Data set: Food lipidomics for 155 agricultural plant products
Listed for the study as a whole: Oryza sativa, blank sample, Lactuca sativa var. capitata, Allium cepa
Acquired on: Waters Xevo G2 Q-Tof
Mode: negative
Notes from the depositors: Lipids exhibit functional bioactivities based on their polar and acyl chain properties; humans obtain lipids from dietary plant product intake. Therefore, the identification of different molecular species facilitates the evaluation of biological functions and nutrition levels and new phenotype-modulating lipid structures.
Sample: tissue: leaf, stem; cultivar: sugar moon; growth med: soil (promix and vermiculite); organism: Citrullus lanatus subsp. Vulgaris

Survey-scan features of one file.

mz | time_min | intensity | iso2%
255.823 | 11.31 | 2.7e2 | -
257.820 | 11.31 | 2.7e2 | -
107.024 | 11.31 | 2.0e2 | -
113.036 | 11.32 | 2.7e2 | -
691.442 | 11.32 | 3.7e2 | -
195.814 | 11.33 | 4.7e2 | -
187.944 | 11.33 | 3.1e2 | -
231.939 | 11.33 | 2.2e2 | -
219.843 | 11.33 | 3.0e2 | -
693.456 | 11.34 | 4.4e2 | -
694.449 | 11.34 | 2.3e2 | -
142.883 | 11.34 | 3.9e2 | -
756.437 | 11.35 | 3.6e2 | -
199.808 | 11.35 | 2.8e2 | -
221.839 | 11.35 | 1.9e2 | -
134.034 | 11.35 | 2.0e2 | -
123.055 | 11.35 | 1.9e2 | -
109.044 | 11.35 | 6.5e2 | -
322.717 | 11.36 | 2.8e2 | -
148.051 | 11.36 | 2.3e2 | -
197.809 | 11.37 | 6.3e2 | -
693.450 | 11.38 | 4.4e2 | -
691.434 | 11.38 | 2.7e2 | -
182.838 | 11.38 | 2.0e2 | -
127.050 | 11.38 | 2.0e2 | -
101.938 | 11.39 | 2.2e2 | -
938.544 | 11.39 | 3.3e2 | -
320.723 | 11.39 | 2.4e2 | -
199.802 | 11.39 | 2.4e2 | -
255.828 | 11.39 | 1.9e2 | -
219.848 | 11.40 | 3.5e2 | -
243.898 | 11.40 | 3.2e2 | -
148.055 | 11.40 | 2.2e2 | -
937.538 | 11.41 | 4.1e2 | -
221.848 | 11.41 | 2.2e2 | -
146.968 | 11.41 | 2.9e2 | -
134.036 | 11.41 | 2.6e2 | -
694.455 | 11.42 | 3.6e2 | -
670.468 | 11.42 | 2.6e2 | -
146.964 | 11.43 | 3.6e2 | -
142.881 | 11.43 | 3.5e2 | -
120.057 | 11.43 | 3.0e2 | -
124.055 | 11.43 | 2.2e2 | -
754.436 | 11.43 | 3.2e2 | -
324.721 | 11.43 | 2.6e2 | -
125.039 | 11.43 | 2.1e2 | -
299.204 | 11.44 | 5.9e2 | -
951.506 | 11.44 | 2.3e2 | -
197.808 | 11.45 | 6.2e2 | -
691.443 | 11.45 | 3.0e2 | -
671.461 | 11.46 | 5.9e2 | -
136.051 | 11.46 | 1.9e2 | -
669.454 | 11.46 | 7.3e2 | -
937.529 | 11.46 | 2.5e2 | -
189.859 | 11.46 | 2.0e2 | -
695.463 | 11.48 | 4.9e2 | -
756.442 | 11.48 | 4.7e2 | -
952.521 | 11.48 | 2.2e2 | -
320.714 | 11.48 | 3.6e2 | -
216.881 | 11.48 | 2.2e2 | -
221.842 | 11.48 | 2.2e2 | -
144.882 | 11.49 | 4.2e2 | -
938.534 | 11.49 | 2.9e2 | -
299.202 | 11.49 | 7.3e2 | -
696.473 | 11.50 | 2.3e2 | -
322.715 | 11.51 | 4.3e2 | -
146.969 | 11.51 | 4.1e2 | -
257.822 | 11.51 | 2.4e2 | -
182.839 | 11.51 | 2.1e2 | -
199.805 | 11.51 | 4.0e2 | -
134.039 | 11.51 | 2.7e2 | -
672.464 | 11.51 | 2.6e2 | -
142.883 | 11.52 | 4.0e2 | -
693.459 | 11.53 | 3.2e2 | -
137.011 | 11.53 | 2.7e2 | -
187.941 | 11.53 | 4.7e2 | -
123.057 | 11.53 | 2.5e2 | -
691.425 | 11.53 | 2.7e2 | -
101.937 | 11.53 | 2.0e2 | -
693.449 | 11.54 | 6.4e2 | -
670.456 | 11.54 | 4.1e2 | -
732.449 | 11.54 | 1.9e2 | -
146.965 | 11.54 | 4.2e2 | -
106.039 | 11.55 | 3.8e2 | -
695.466 | 11.55 | 5.0e2 | -
937.535 | 11.55 | 2.2e2 | -
299.207 | 11.56 | 4.7e2 | -
322.708 | 11.56 | 4.7e2 | -
144.882 | 11.56 | 2.8e2 | -
127.051 | 11.56 | 2.4e2 | -
101.934 | 11.57 | 3.0e2 | -
197.809 | 11.58 | 5.2e2 | -
219.844 | 11.58 | 4.8e2 | -
137.037 | 11.58 | 2.3e2 | -
179.855 | 11.59 | 2.1e2 | -
195.811 | 11.60 | 5.4e2 | -
322.720 | 11.61 | 4.9e2 | -
691.431 | 11.61 | 2.5e2 | -
106.042 | 11.61 | 3.1e2 | -
692.435 | 11.61 | 1.9e2 | -
160.895 | 11.62 | 2.6e2 | -
937.524 | 11.62 | 2.6e2 | -
136.053 | 11.62 | 1.9e2 | -
320.721 | 11.63 | 4.6e2 | -
199.807 | 11.63 | 2.8e2 | -
756.440 | 11.63 | 2.4e2 | -
146.964 | 11.64 | 2.4e2 | -
123.058 | 11.64 | 2.9e2 | -
257.825 | 11.64 | 2.8e2 | -
695.466 | 11.65 | 4.2e2 | -
219.843 | 11.67 | 3.0e2 | -
261.897 | 11.67 | 2.5e2 | -
106.043 | 11.69 | 2.0e2 | -
691.436 | 11.69 | 3.0e2 | -
187.947 | 11.69 | 2.4e2 | -
320.716 | 11.70 | 4.2e2 | -
142.884 | 11.70 | 3.7e2 | -
322.713 | 11.70 | 3.7e2 | -
694.464 | 11.70 | 3.2e2 | -
123.057 | 11.70 | 2.6e2 | -
219.844 | 11.71 | 2.9e2 | -
697.489 | 11.71 | 1.9e2 | -
144.880 | 11.72 | 4.3e2 | -
670.446 | 11.72 | 2.9e2 | -
673.474 | 11.72 | 2.2e2 | -
257.821 | 11.72 | 2.0e2 | -
148.052 | 11.73 | 2.4e2 | -
159.980 | 11.73 | 2.0e2 | -
255.824 | 11.73 | 2.7e2 | -
197.807 | 11.74 | 6.4e2 | -
130.041 | 11.74 | 3.2e2 | -
124.051 | 11.74 | 1.9e2 | -
195.811 | 11.74 | 6.0e2 | -
135.053 | 11.74 | 3.4e2 | -
692.449 | 11.74 | 3.0e2 | -
937.551 | 11.74 | 2.2e2 | -
127.053 | 11.75 | 3.0e2 | -
146.966 | 11.75 | 4.8e2 | -
144.883 | 11.76 | 3.8e2 | -
162.893 | 11.76 | 2.9e2 | -
123.060 | 11.76 | 2.7e2 | -
732.453 | 11.76 | 2.1e2 | -
320.717 | 11.76 | 3.6e2 | -
756.439 | 11.76 | 2.1e2 | -
300.202 | 11.76 | 1.9e2 | -
134.036 | 11.77 | 2.8e2 | -
299.204 | 11.78 | 5.7e2 | -
162.897 | 11.78 | 1.9e2 | -
696.473 | 11.78 | 1.9e2 | -
691.434 | 11.78 | 5.1e2 | -
180.839 | 11.79 | 6.3e2 | -
142.885 | 11.79 | 5.0e2 | -
324.713 | 11.80 | 2.9e2 | -
732.442 | 11.80 | 2.2e2 | -
144.878 | 11.80 | 3.5e2 | -
219.846 | 11.80 | 3.8e2 | -
938.521 | 11.81 | 2.0e2 | -
124.052 | 11.81 | 1.9e2 | -
322.718 | 11.81 | 3.5e2 | -
937.538 | 11.81 | 2.9e2 | -
951.510 | 11.81 | 2.0e2 | -
221.840 | 11.82 | 3.9e2 | -
243.900 | 11.82 | 3.2e2 | -
148.053 | 11.82 | 2.6e2 | -
130.038 | 11.82 | 5.3e2 | -
695.461 | 11.82 | 3.8e2 | -
670.461 | 11.83 | 5.8e2 | -
144.882 | 11.83 | 3.2e2 | -
160.890 | 11.83 | 1.9e2 | -
299.204 | 11.83 | 4.2e2 | -
257.822 | 11.84 | 3.4e2 | -
107.025 | 11.84 | 2.2e2 | -
695.463 | 11.85 | 3.7e2 | -
106.039 | 11.85 | 2.3e2 | -
754.419 | 11.85 | 2.0e2 | -
937.544 | 11.85 | 3.2e2 | -
101.935 | 11.85 | 2.3e2 | -
320.718 | 11.87 | 3.9e2 | -
938.536 | 11.87 | 3.6e2 | -
187.939 | 11.87 | 2.2e2 | -
144.881 | 11.88 | 3.8e2 | -
146.967 | 11.89 | 7.3e2 | -
119.947 | 11.90 | 2.2e2 | -
243.954 | 11.90 | 2.2e2 | -
757.447 | 11.90 | 1.9e2 | -
322.717 | 11.91 | 3.8e2 | -
693.446 | 11.91 | 3.8e2 | -
231.935 | 11.91 | 1.9e2 | -
195.809 | 11.92 | 4.9e2 | -
199.807 | 11.92 | 3.9e2 | -
670.447 | 11.92 | 2.7e2 | -
134.035 | 11.93 | 2.3e2 | -
693.460 | 11.93 | 4.2e2 | -
485.288 | 11.93 | 3.1e2 | -
124.052 | 11.94 | 3.3e2 | -
695.471 | 11.94 | 4.0e2 | -
697.481 | 11.94 | 2.2e2 | -
324.717 | 11.94 | 2.1e2 | -
219.845 | 11.95 | 4.4e2 | -
320.713 | 11.95 | 3.5e2 | -
135.044 | 11.95 | 1.9e2 | -
144.880 | 11.95 | 3.4e2 | -
101.934 | 11.95 | 2.7e2 | -
938.539 | 11.95 | 2.6e2 | -
756.444 | 11.95 | 2.1e2 | -
671.473 | 11.96 | 4.6e2 | -
670.457 | 11.96 | 3.2e2 | -
195.808 | 11.97 | 3.9e2 | -
111.020 | 11.97 | 2.0e2 | -
322.715 | 11.97 | 4.9e2 | -
187.943 | 11.97 | 3.0e2 | -
695.483 | 11.97 | 2.2e2 | -
142.883 | 11.98 | 4.0e2 | -
138.016 | 11.98 | 1.9e2 | -
693.443 | 11.99 | 6.1e2 | -
146.969 | 11.99 | 4.2e2 | -
324.711 | 11.99 | 2.2e2 | -
318.719 | 11.99 | 2.1e2 | -
123.059 | 11.99 | 3.0e2 | -
672.472 | 12.00 | 3.4e2 | -
144.885 | 12.00 | 3.6e2 | -
732.445 | 12.00 | 2.8e2 | -
951.505 | 12.00 | 2.6e2 | -
670.448 | 12.00 | 1.9e2 | -
754.436 | 12.00 | 3.0e2 | -
204.929 | 12.00 | 1.9e2 | -
197.811 | 12.02 | 6.6e2 | -
148.051 | 12.02 | 2.0e2 | -
671.470 | 12.02 | 4.8e2 | -
173.049 | 12.02 | 2.6e2 | -
939.523 | 12.02 | 2.0e2 | -
322.713 | 12.03 | 3.9e2 | -
320.714 | 12.04 | 2.8e2 | -
299.206 | 12.04 | 4.0e2 | -
691.435 | 12.05 | 3.7e2 | -
245.952 | 12.05 | 2.3e2 | -
120.062 | 12.05 | 2.9e2 | -
182.840 | 12.06 | 2.7e2 | -
219.848 | 12.07 | 4.6e2 | -
142.884 | 12.07 | 4.4e2 | -
322.720 | 12.07 | 3.0e2 | -
159.977 | 12.08 | 3.0e2 | -
142.888 | 12.08 | 2.4e2 | -
257.821 | 12.09 | 3.7e2 | -
670.452 | 12.09 | 2.6e2 | -
142.881 | 12.09 | 3.4e2 | -
324.715 | 12.09 | 2.9e2 | -
123.057 | 12.10 | 2.2e2 | -
693.451 | 12.10 | 5.0e2 | -
672.464 | 12.11 | 2.3e2 | -
320.720 | 12.11 | 4.4e2 | -
106.039 | 12.11 | 2.1e2 | -
146.962 | 12.12 | 3.2e2 | -
124.057 | 12.12 | 2.0e2 | -
299.201 | 12.12 | 4.8e2 | -
159.979 | 12.12 | 3.4e2 | -
134.039 | 12.12 | 2.2e2 | -
199.810 | 12.12 | 2.7e2 | -
201.958 | 12.14 | 2.3e2 | -
124.051 | 12.14 | 2.4e2 | -
756.449 | 12.14 | 2.0e2 | -
219.848 | 12.15 | 4.1e2 | -
144.883 | 12.15 | 4.6e2 | -
693.445 | 12.16 | 4.3e2 | -
695.462 | 12.16 | 4.5e2 | -
221.846 | 12.16 | 2.6e2 | -
322.716 | 12.17 | 3.8e2 | -
255.830 | 12.17 | 3.4e2 | -
428.630 | 12.17 | 4.0e2 | -
243.903 | 12.17 | 3.1e2 | -
121.040 | 12.17 | 2.8e2 | -
299.205 | 12.18 | 6.5e2 | -
243.957 | 12.19 | 1.9e2 | -
123.058 | 12.19 | 2.6e2 | -
180.840 | 12.20 | 6.1e2 | -
692.439 | 12.20 | 2.6e2 | -
182.841 | 12.20 | 2.5e2 | -
255.823 | 12.20 | 2.0e2 | -
299.203 | 12.20 | 4.5e2 | -
130.044 | 12.20 | 2.0e2 | -
127.051 | 12.21 | 2.9e2 | -
324.714 | 12.21 | 2.6e2 | -
670.456 | 12.21 | 4.1e2 | -
695.459 | 12.22 | 4.5e2 | -
951.508 | 12.22 | 2.0e2 | -
180.843 | 12.22 | 7.2e2 | -
696.476 | 12.22 | 2.3e2 | -
136.054 | 12.22 | 2.2e2 | -
243.903 | 12.22 | 3.1e2 | -
937.531 | 12.22 | 2.2e2 | -
180.860 | 12.23 | 1.9e2 | -
257.820 | 12.23 | 3.0e2 | -
195.813 | 12.25 | 5.9e2 | -
693.452 | 12.25 | 4.3e2 | -
133.044 | 12.25 | 2.3e2 | -
142.885 | 12.26 | 3.0e2 | -
187.943 | 12.26 | 2.4e2 | -
157.932 | 12.26 | 2.1e2 | -
494.109 | 12.26 | 1.9e2 | -
144.923 | 12.26 | 2.2e2 | -
937.550 | 12.27 | 2.2e2 | -
937.515 | 12.28 | 1.9e2 | -
322.713 | 12.28 | 3.9e2 | -
159.898 | 12.28 | 2.2e2 | -
671.465 | 12.29 | 6.4e2 | -
694.451 | 12.29 | 3.1e2 | -
324.713 | 12.29 | 2.0e2 | -
139.052 | 12.30 | 3.6e2 | -
255.825 | 12.30 | 3.5e2 | -
148.052 | 12.30 | 2.6e2 | -
101.934 | 12.30 | 5.1e2 | -
670.450 | 12.31 | 2.6e2 | -
219.846 | 12.31 | 4.3e2 | -
299.201 | 12.32 | 5.3e2 | -
106.042 | 12.32 | 2.2e2 | -
243.902 | 12.32 | 3.8e2 | -
937.542 | 12.32 | 3.0e2 | -
322.719 | 12.33 | 5.3e2 | -
146.968 | 12.33 | 4.4e2 | -
669.438 | 12.33 | 6.4e2 | -
142.887 | 12.33 | 2.4e2 | -
694.440 | 12.33 | 2.2e2 | -
672.459 | 12.34 | 2.2e2 | -
691.445 | 12.34 | 3.3e2 | -
199.805 | 12.35 | 2.9e2 | -
197.809 | 12.36 | 5.9e2 | -
219.850 | 12.36 | 2.4e2 | -
123.055 | 12.36 | 2.1e2 | -
320.717 | 12.38 | 3.6e2 | -
122.038 | 12.38 | 1.9e2 | -
322.714 | 12.39 | 3.2e2 | -
142.884 | 12.39 | 2.9e2 | -
127.054 | 12.39 | 2.3e2 | -
670.444 | 12.39 | 2.8e2 | -
156.899 | 12.39 | 2.4e2 | -
377.279 | 12.39 | 1.9e2 | -
159.980 | 12.40 | 1.9e2 | -
694.450 | 12.40 | 2.5e2 | -
937.533 | 12.41 | 3.2e2 | -
180.865 | 12.41 | 2.9e2 | -
219.854 | 12.41 | 2.5e2 | -
121.040 | 12.41 | 2.4e2 | -
756.451 | 12.41 | 2.0e2 | -
144.887 | 12.41 | 1.9e2 | -
243.956 | 12.41 | 1.9e2 | -
137.035 | 12.42 | 1.9e2 | -
756.436 | 12.42 | 2.1e2 | -
148.053 | 12.42 | 2.0e2 | -
693.454 | 12.43 | 4.3e2 | -
243.905 | 12.43 | 3.3e2 | -
180.860 | 12.43 | 2.4e2 | -
219.845 | 12.44 | 3.5e2 | -
694.442 | 12.44 | 2.3e2 | -
162.894 | 12.44 | 1.9e2 | -
255.827 | 12.44 | 1.9e2 | -
144.880 | 12.45 | 6.3e2 | -
672.473 | 12.45 | 2.9e2 | -
144.883 | 12.45 | 4.7e2 | -
324.708 | 12.46 | 2.0e2 | -
754.420 | 12.46 | 3.2e2 | -
322.711 | 12.46 | 2.9e2 | -
221.847 | 12.47 | 2.2e2 | -
123.056 | 12.47 | 2.2e2 | -
139.011 | 12.48 | 2.5e2 | -
732.441 | 12.48 | 2.1e2 | -
106.043 | 12.48 | 2.4e2 | -
199.805 | 12.49 | 3.2e2 | -
231.935 | 12.49 | 3.0e2 | -
124.057 | 12.49 | 2.8e2 | -
320.726 | 12.49 | 4.2e2 | -
286.760 | 12.49 | 3.1e2 | -
324.713 | 12.50 | 2.5e2 | -
136.050 | 12.50 | 2.1e2 | -
938.504 | 12.51 | 3.3e2 | -
672.459 | 12.51 | 2.7e2 | -
695.456 | 12.51 | 3.7e2 | -
694.461 | 12.51 | 2.9e2 | -
693.447 | 12.52 | 6.1e2 | -
142.883 | 12.52 | 4.8e2 | -
243.903 | 12.52 | 3.6e2 | -
197.811 | 12.52 | 5.5e2 | -
299.205 | 12.52 | 3.5e2 | -
134.040 | 12.52 | 2.9e2 | -
146.967 | 12.54 | 7.2e2 | -
754.434 | 12.54 | 3.8e2 | -
756.445 | 12.54 | 4.0e2 | -
691.433 | 12.54 | 3.2e2 | -
148.052 | 12.55 | 1.9e2 | -
320.720 | 12.56 | 4.1e2 | -
130.045 | 12.56 | 2.4e2 | -
937.512 | 12.57 | 2.1e2 | -
136.050 | 12.57 | 1.9e2 | -
299.203 | 12.58 | 4.5e2 | -
691.424 | 12.58 | 2.2e2 | -
197.807 | 12.59 | 5.2e2 | -
243.901 | 12.59 | 3.2e2 | -
754.430 | 12.59 | 4.3e2 | -
106.043 | 12.60 | 3.7e2 | -
130.991 | 12.60 | 2.6e2 | -
670.455 | 12.60 | 5.5e2 | -
